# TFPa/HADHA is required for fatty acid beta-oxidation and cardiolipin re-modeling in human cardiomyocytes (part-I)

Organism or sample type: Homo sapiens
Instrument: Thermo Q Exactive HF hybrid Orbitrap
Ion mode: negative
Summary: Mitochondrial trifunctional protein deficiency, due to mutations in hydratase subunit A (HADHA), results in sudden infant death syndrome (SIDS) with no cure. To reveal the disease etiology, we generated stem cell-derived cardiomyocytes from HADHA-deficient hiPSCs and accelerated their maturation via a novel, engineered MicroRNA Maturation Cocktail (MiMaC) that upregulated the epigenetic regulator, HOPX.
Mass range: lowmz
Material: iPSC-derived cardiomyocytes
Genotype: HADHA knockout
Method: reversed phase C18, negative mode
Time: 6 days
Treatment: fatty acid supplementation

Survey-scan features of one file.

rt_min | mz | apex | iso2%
5.87 | 187.642 | 4.1e5 | -
5.87 | 212.135 | 3.8e5 | -
5.87 | 187.887 | 3.5e5 | -
5.87 | 325.184 | 3.1e5 | -
5.87 | 101.932 | 3.1e5 | -
5.87 | 750.170 | 2.2e5 | -
5.87 | 813.542 | 2.2e5 | -
5.87 | 171.102 | 1.9e5 | -
5.87 | 187.892 | 1.8e5 | -
5.87 | 417.322 | 1.6e5 | -
5.87 | 935.595 | 1.3e5 | -
5.88 | 212.928 | 2.3e5 | -
5.88 | 211.230 | 2.2e5 | -
5.88 | 304.245 | 1.6e5 | -
5.88 | 135.035 | 1.6e5 | -
5.88 | 239.095 | 1.3e5 | -
5.89 | 212.018 | 8.2e5 | -
5.89 | 212.128 | 5.7e5 | -
5.89 | 211.226 | 1.2e5 | -
5.90 | 764.560 | 4.5e5 | -
5.90 | 818.533 | 2.2e5 | -
5.90 | 311.169 | 2.1e5 | -
5.90 | 826.471 | 1.4e5 | -
5.91 | 896.641 | 2.7e5 | -
5.91 | 215.896 | 1.6e5 | -
5.91 | 208.354 | 1.6e5 | -
5.92 | 870.624 | 8.6e5 | -
5.92 | 703.548 | 6.9e5 | 7
5.92 | 856.609 | 3.2e5 | -
5.92 | 612.532 | 2.7e5 | -
5.92 | 729.557 | 2.3e5 | -
5.92 | 829.646 | 1.9e5 | -
5.93 | 803.630 | 8.1e5 | -
5.93 | 843.661 | 5.4e5 | -
5.93 | 212.052 | 1.7e5 | -
5.93 | 808.550 | 1.5e5 | -
5.94 | 212.021 | 5.1e5 | -
5.94 | 114.935 | 2.1e5 | -
5.95 | 112.984 | 1.9e5 | -
5.95 | 331.267 | 1.6e5 | -
5.95 | 585.514 | 1.3e5 | -
5.96 | 888.596 | 2.4e5 | -
5.96 | 212.055 | 2.3e5 | -
5.97 | 212.015 | 6.6e5 | -
5.97 | 212.100 | 1.3e5 | -
5.97 | 142.019 | 2.8e5 | -
5.98 | 215.899 | 1.5e5 | -
5.99 | 212.925 | 1.7e5 | -
6.00 | 778.576 | 4.7e5 | -
6.00 | 854.630 | 2.1e5 | -
6.00 | 855.664 | 3.4e5 | -
6.01 | 765.565 | 2.2e5 | -
6.01 | 914.612 | 1.9e5 | -
6.01 | 797.581 | 1.8e5 | -
6.01 | 928.628 | 1.7e5 | -
6.02 | 212.135 | 4.5e5 | -
6.03 | 465.326 | 1.3e5 | -
6.03 | 316.104 | 3.7e5 | -
6.03 | 114.935 | 2.1e5 | -
6.04 | 599.490 | 4.1e5 | -
6.04 | 192.139 | 2.6e5 | -
6.04 | 577.415 | 2.4e5 | -
6.04 | 434.338 | 2.1e5 | -
6.04 | 612.533 | 2.0e5 | -
6.04 | 585.514 | 1.9e5 | -
6.04 | 145.051 | 1.7e5 | -
6.04 | 715.549 | 1.6e5 | -
6.04 | 868.482 | 1.4e5 | -
6.04 | 606.548 | 1.3e5 | -
6.04 | 192.144 | 1.2e5 | -
6.05 | 850.560 | 2.4e5 | -
6.05 | 836.543 | 1.8e5 | -
6.05 | 272.096 | 1.7e5 | -
6.05 | 211.225 | 1.3e5 | -
6.05 | 123.055 | 1.2e5 | -
6.05 | 212.052 | 1.2e5 | -
6.06 | 212.065 | 8.8e5 | -
6.06 | 208.351 | 1.5e5 | -
6.07 | 212.015 | 7.0e5 | -
6.07 | 165.040 | 7.1e5 | -
6.07 | 223.028 | 3.8e5 | -
6.07 | 240.059 | 1.9e5 | -
6.07 | 341.128 | 1.2e5 | -
6.08 | 313.079 | 4.6e5 | -
6.08 | 822.580 | 1.7e5 | -
6.08 | 241.056 | 1.3e5 | -
6.09 | 872.640 | 6.8e5 | 22
6.09 | 776.561 | 3.6e5 | -
6.09 | 858.624 | 2.9e5 | -
6.10 | 116.024 | 2.0e5 | -
6.11 | 369.241 | 1.7e5 | -
6.11 | 800.544 | 3.4e5 | -
6.11 | 146.965 | 2.3e5 | -
6.11 | 786.529 | 1.7e5 | -
6.11 | 117.045 | 1.5e5 | -
6.11 | 568.532 | 1.5e5 | -
6.12 | 856.645 | 2.4e5 | -
6.12 | 777.563 | 1.9e5 | -
6.12 | 148.051 | 1.6e5 | -
6.13 | 115.919 | 4.8e5 | -
6.13 | 139.006 | 2.9e5 | -
6.13 | 582.547 | 1.4e5 | -
6.13 | 379.279 | 1.3e5 | -
6.14 | 603.514 | 6.2e5 | -
6.14 | 134.893 | 3.9e5 | -
6.14 | 834.565 | 3.4e5 | -
6.14 | 136.891 | 1.7e5 | -
6.14 | 626.510 | 4.0e5 | -
6.14 | 212.127 | 3.6e5 | -
6.14 | 820.548 | 1.9e5 | -
6.14 | 689.529 | 1.5e5 | -
6.15 | 211.228 | 1.9e5 | -
6.15 | 255.073 | 1.5e5 | -
6.16 | 611.491 | 2.9e5 | -
6.17 | 625.506 | 8.8e5 | -
6.17 | 812.544 | 4.1e5 | -
6.17 | 714.544 | 4.1e5 | -
6.17 | 156.139 | 3.7e5 | -
6.17 | 186.139 | 3.7e5 | -
6.17 | 152.635 | 3.4e5 | -
6.17 | 649.554 | 2.2e5 | -
6.17 | 188.140 | 2.1e5 | -
6.17 | 156.143 | 2.1e5 | -
6.17 | 186.144 | 2.1e5 | -
6.17 | 152.639 | 1.8e5 | -
6.17 | 186.390 | 1.7e5 | -
6.17 | 156.390 | 1.6e5 | -
6.17 | 339.200 | 1.5e5 | -
6.17 | 578.417 | 1.5e5 | -
6.17 | 821.551 | 1.4e5 | -
6.17 | 620.464 | 1.3e5 | -
6.17 | 212.926 | 1.9e5 | -
6.18 | 212.020 | 8.3e5 | -
6.18 | 256.083 | 1.6e5 | -
6.18 | 212.101 | 1.2e5 | -
6.19 | 298.130 | 3.4e5 | -
6.19 | 302.089 | 3.2e5 | -
6.19 | 325.184 | 2.2e5 | -
6.19 | 294.179 | 2.0e5 | -
6.19 | 790.598 | 1.7e5 | -
6.19 | 155.070 | 1.7e5 | -
6.19 | 817.617 | 1.6e5 | -
6.19 | 605.447 | 1.6e5 | -
6.19 | 473.282 | 1.6e5 | -
6.19 | 814.642 | 1.5e5 | -
6.19 | 713.536 | 1.4e5 | -
6.19 | 297.244 | 1.4e5 | -
6.20 | 212.129 | 7.7e5 | -
6.20 | 826.560 | 6.0e5 | -
6.20 | 782.571 | 5.3e5 | -
6.20 | 820.588 | 2.6e5 | -
6.20 | 697.436 | 2.1e5 | -
6.20 | 619.462 | 2.0e5 | -
6.20 | 215.896 | 1.6e5 | -
6.20 | 208.354 | 1.6e5 | -
6.21 | 844.607 | 1.4e5 | -
6.23 | 212.135 | 3.5e5 | -
6.24 | 212.131 | 8.7e5 | -
6.25 | 367.244 | 8.2e5 | -
6.25 | 115.919 | 7.6e5 | -
6.25 | 146.965 | 5.4e5 | -
6.25 | 650.574 | 5.3e5 | -
6.25 | 636.558 | 5.0e5 | -
6.25 | 159.975 | 4.8e5 | -
6.25 | 653.551 | 4.6e5 | -
6.25 | 626.528 | 4.3e5 | -
6.25 | 369.241 | 3.3e5 | -
6.25 | 857.677 | 3.0e5 | -
6.25 | 627.477 | 2.9e5 | 32
6.25 | 750.539 | 2.4e5 | -
6.25 | 804.616 | 2.3e5 | -
6.25 | 1189.767 | 1.9e5 | -
6.25 | 875.687 | 1.8e5 | -
6.25 | 107.024 | 1.7e5 | -
6.25 | 160.973 | 1.2e5 | -
6.26 | 116.927 | 4.6e5 | -
6.26 | 889.703 | 3.8e5 | -
6.27 | 594.380 | 1.7e5 | -
6.27 | 220.020 | 1.4e5 | -
6.28 | 794.572 | 6.4e5 | -
6.28 | 796.586 | 2.5e5 | -
6.28 | 662.574 | 2.3e5 | -
6.28 | 654.552 | 2.0e5 | -
6.28 | 679.566 | 2.0e5 | -
6.28 | 676.589 | 1.9e5 | -
6.28 | 805.621 | 1.8e5 | -
6.30 | 653.494 | 1.9e5 | -
6.30 | 473.283 | 1.4e5 | -
6.31 | 678.540 | 8.2e5 | -
6.31 | 860.580 | 5.2e5 | -
6.31 | 830.630 | 3.7e5 | -
6.31 | 846.564 | 2.9e5 | -
6.31 | 863.556 | 1.6e5 | -
6.31 | 837.539 | 1.5e5 | -
6.32 | 134.893 | 3.0e5 | -
6.32 | 836.536 | 1.7e5 | -
6.33 | 212.085 | 8.7e5 | -
6.33 | 106.040 | 4.9e5 | -
6.33 | 255.073 | 1.3e5 | -
6.35 | 394.263 | 6.1e5 | -
6.35 | 132.019 | 4.4e5 | -
6.35 | 820.549 | 2.5e5 | -
6.35 | 345.138 | 2.2e5 | -
6.35 | 688.589 | 1.9e5 | -
6.35 | 702.605 | 1.9e5 | -
6.35 | 420.323 | 1.7e5 | -
6.36 | 834.566 | 3.8e5 | -
6.36 | 311.169 | 1.5e5 | -
6.36 | 1132.773 | 1.2e5 | -
6.37 | 792.614 | 4.4e5 | -
6.37 | 114.935 | 1.8e5 | -
6.37 | 884.640 | 1.5e5 | -
6.38 | 212.055 | 2.1e5 | -
6.39 | 766.576 | 3.2e5 | -
6.39 | 898.656 | 3.1e5 | -
6.39 | 112.984 | 2.7e5 | -
6.39 | 152.389 | 2.5e5 | -
6.39 | 155.893 | 2.3e5 | -
6.39 | 211.229 | 1.8e5 | -
6.39 | 107.024 | 1.8e5 | -
6.39 | 1192.795 | 1.7e5 | -
6.39 | 152.393 | 1.4e5 | -
6.39 | 529.463 | 9.1e5 | -
6.39 | 648.568 | 3.0e5 | -
6.39 | 212.928 | 1.6e5 | -
6.39 | 721.542 | 1.6e5 | -
6.39 | 664.565 | 1.4e5 | -
6.39 | 1166.779 | 1.3e5 | -
6.39 | 155.897 | 1.2e5 | -
6.39 | 637.553 | 1.2e5 | -
6.40 | 214.080 | 6.5e5 | -
6.40 | 134.035 | 2.2e5 | -
6.41 | 784.549 | 3.3e5 | -
6.41 | 818.630 | 1.5e5 | -
6.41 | 770.533 | 1.4e5 | -
6.41 | 760.505 | 1.4e5 | -
6.41 | 304.249 | 1.3e5 | -
6.42 | 832.646 | 1.9e5 | -
6.43 | 226.090 | 1.2e5 | -
6.45 | 781.596 | 4.1e5 | -
6.45 | 368.247 | 1.9e5 | -
6.45 | 796.549 | 3.4e5 | -
6.45 | 786.522 | 2.3e5 | 15
6.45 | 813.540 | 1.8e5 | -
6.45 | 690.541 | 1.7e5 | -
6.45 | 481.331 | 1.6e5 | -
6.45 | 311.169 | 1.2e5 | -
6.46 | 810.565 | 6.8e5 | -
6.46 | 689.537 | 2.1e5 | -
6.46 | 156.980 | 1.9e5 | -
6.46 | 393.295 | 1.8e5 | -
6.46 | 508.350 | 1.3e5 | -
6.47 | 127.000 | 9.3e5 | -
6.47 | 115.919 | 6.5e5 | -
6.47 | 116.927 | 4.5e5 | -
6.47 | 101.932 | 3.7e5 | -
6.47 | 469.426 | 2.2e5 | -
6.47 | 182.140 | 1.4e5 | -
6.47 | 171.067 | 1.4e5 | -
6.47 | 158.938 | 1.2e5 | -
6.48 | 139.006 | 4.1e5 | -
6.48 | 766.577 | 3.6e5 | 11
6.48 | 134.894 | 3.2e5 | -
6.48 | 211.229 | 1.7e5 | -
6.48 | 212.925 | 1.5e5 | -
6.48 | 212.134 | 7.3e5 | -
6.49 | 215.899 | 1.5e5 | -
6.50 | 878.591 | 2.2e5 | -
6.50 | 114.935 | 2.1e5 | -
6.51 | 612.558 | 1.6e5 | -
6.51 | 473.282 | 1.3e5 | -
6.52 | 704.560 | 9.0e5 | 10
6.52 | 141.000 | 5.3e5 | -
6.52 | 799.597 | 2.2e5 | -
6.54 | 212.022 | 4.7e5 | -
6.54 | 804.592 | 2.6e5 | -
6.54 | 860.686 | 2.0e5 | -
6.54 | 822.603 | 1.4e5 | -
6.55 | 212.015 | 5.3e5 | -
6.55 | 212.018 | 8.6e5 | -
6.55 | 198.059 | 1.7e5 | -
6.56 | 214.080 | 5.9e5 | -
6.56 | 797.656 | 3.8e5 | -
6.56 | 212.927 | 1.8e5 | -
6.56 | 273.979 | 1.2e5 | -
6.57 | 605.447 | 1.2e5 | -
6.58 | 293.176 | 7.8e5 | -
6.58 | 659.527 | 6.8e5 | 12
6.58 | 685.542 | 6.3e5 | -
6.58 | 313.079 | 5.7e5 | -
6.58 | 703.553 | 5.0e5 | -
6.58 | 165.040 | 4.4e5 | -
6.58 | 939.680 | 4.4e5 | 10
6.58 | 671.527 | 4.3e5 | -
6.58 | 847.645 | 4.2e5 | -
6.58 | 331.267 | 4.2e5 | -
6.58 | 645.510 | 3.8e5 | -
6.58 | 677.537 | 3.8e5 | -
6.58 | 953.695 | 3.4e5 | -
6.58 | 731.580 | 3.3e5 | -
6.58 | 798.658 | 3.2e5 | -
6.58 | 223.028 | 3.2e5 | -
6.58 | 689.537 | 2.8e5 | -
6.58 | 771.636 | 2.7e5 | -
6.58 | 288.031 | 2.4e5 | -
6.58 | 663.521 | 2.3e5 | -
6.58 | 507.375 | 2.1e5 | -
6.58 | 359.153 | 2.1e5 | -
6.58 | 619.462 | 2.0e5 | -
6.58 | 577.415 | 1.8e5 | -
6.58 | 345.138 | 1.6e5 | -
6.58 | 416.284 | 1.5e5 | -
6.58 | 574.613 | 1.5e5 | -
6.58 | 217.923 | 1.4e5 | -
6.58 | 155.070 | 1.4e5 | -
6.58 | 255.073 | 1.3e5 | -
6.58 | 240.059 | 1.2e5 | -
6.59 | 849.648 | 2.8e5 | -
6.59 | 286.112 | 2.0e5 | -
6.59 | 304.245 | 1.3e5 | -
6.60 | 211.228 | 1.9e5 | -
6.60 | 212.097 | 1.4e5 | -
6.61 | 637.590 | 7.6e5 | 10
6.61 | 769.624 | 4.6e5 | -
6.61 | 821.633 | 2.6e5 | 34
6.61 | 672.530 | 1.9e5 | -
6.61 | 927.679 | 1.7e5 | -
6.61 | 623.574 | 6.8e5 | -
6.61 | 874.660 | 3.6e5 | 13
6.61 | 848.648 | 3.1e5 | -
6.61 | 640.564 | 3.0e5 | -
6.61 | 121.040 | 2.1e5 | -
6.61 | 913.664 | 1.9e5 | -
6.61 | 613.545 | 1.9e5 | -
6.61 | 369.159 | 1.3e5 | -
6.62 | 141.000 | 4.8e5 | -
6.62 | 144.056 | 3.1e5 | -
6.62 | 132.366 | 2.7e5 | -
6.62 | 565.440 | 2.7e5 | -
6.62 | 156.056 | 1.6e5 | -
6.62 | 226.090 | 1.4e5 | -
6.62 | 132.369 | 1.4e5 | -
6.62 | 212.100 | 1.2e5 | -
6.65 | 716.598 | 3.3e5 | -
6.65 | 212.093 | 3.0e5 | -
6.65 | 116.927 | 4.8e5 | -
6.65 | 717.601 | 2.7e5 | 14
6.65 | 743.615 | 2.6e5 | -
6.65 | 114.935 | 2.1e5 | -
6.65 | 740.643 | 2.0e5 | -
6.65 | 690.582 | 1.7e5 | -
6.68 | 211.227 | 1.9e5 | -
6.68 | 212.927 | 1.8e5 | -
6.69 | 208.352 | 1.6e5 | -
6.70 | 613.506 | 6.0e5 | -
6.70 | 141.000 | 4.7e5 | -
6.70 | 603.477 | 4.1e5 | 30
6.70 | 122.035 | 2.3e5 | -
6.70 | 782.601 | 1.7e5 | -
6.71 | 139.006 | 3.7e5 | -
6.71 | 214.080 | 5.9e5 | -
6.71 | 212.128 | 5.2e5 | -
6.72 | 115.919 | 7.2e5 | -
6.73 | 737.552 | 2.8e5 | -
6.73 | 119.946 | 2.3e5 | -
6.73 | 116.971 | 1.6e5 | -
6.73 | 640.564 | 7.5e5 | -
6.73 | 613.545 | 5.8e5 | 29
6.73 | 788.546 | 1.6e5 | -
6.73 | 383.175 | 1.4e5 | -
6.75 | 212.086 | 9.4e5 | -
6.75 | 276.992 | 1.4e5 | -
6.75 | 746.572 | 1.3e5 | -
6.76 | 629.493 | 8.1e5 | 31
6.76 | 285.222 | 1.8e5 | -
6.76 | 303.233 | 1.8e5 | -
6.76 | 215.900 | 1.4e5 | -
6.77 | 118.040 | 4.5e5 | -
6.77 | 420.323 | 1.5e5 | -
6.77 | 212.020 | 7.0e5 | -
6.77 | 139.006 | 5.8e5 | -
6.77 | 706.527 | 3.4e5 | 31
6.77 | 729.569 | 2.8e5 | -
6.77 | 873.708 | 2.7e5 | 27
6.77 | 859.692 | 1.6e5 | -
6.77 | 116.920 | 1.6e5 | -
6.77 | 619.462 | 1.6e5 | -
6.77 | 854.590 | 1.4e5 | -
6.77 | 134.893 | 1.3e5 | -
6.77 | 379.269 | 1.3e5 | -
6.78 | 798.603 | 3.0e5 | -
6.78 | 507.375 | 2.0e5 | -
6.78 | 160.973 | 1.6e5 | -
6.78 | 656.512 | 1.5e5 | -
6.78 | 133.040 | 1.2e5 | -
6.78 | 605.447 | 1.2e5 | -
6.79 | 715.553 | 1.4e5 | -
6.80 | 212.015 | 6.9e5 | -
6.80 | 862.596 | 5.8e5 | -
6.80 | 610.579 | 3.9e5 | -
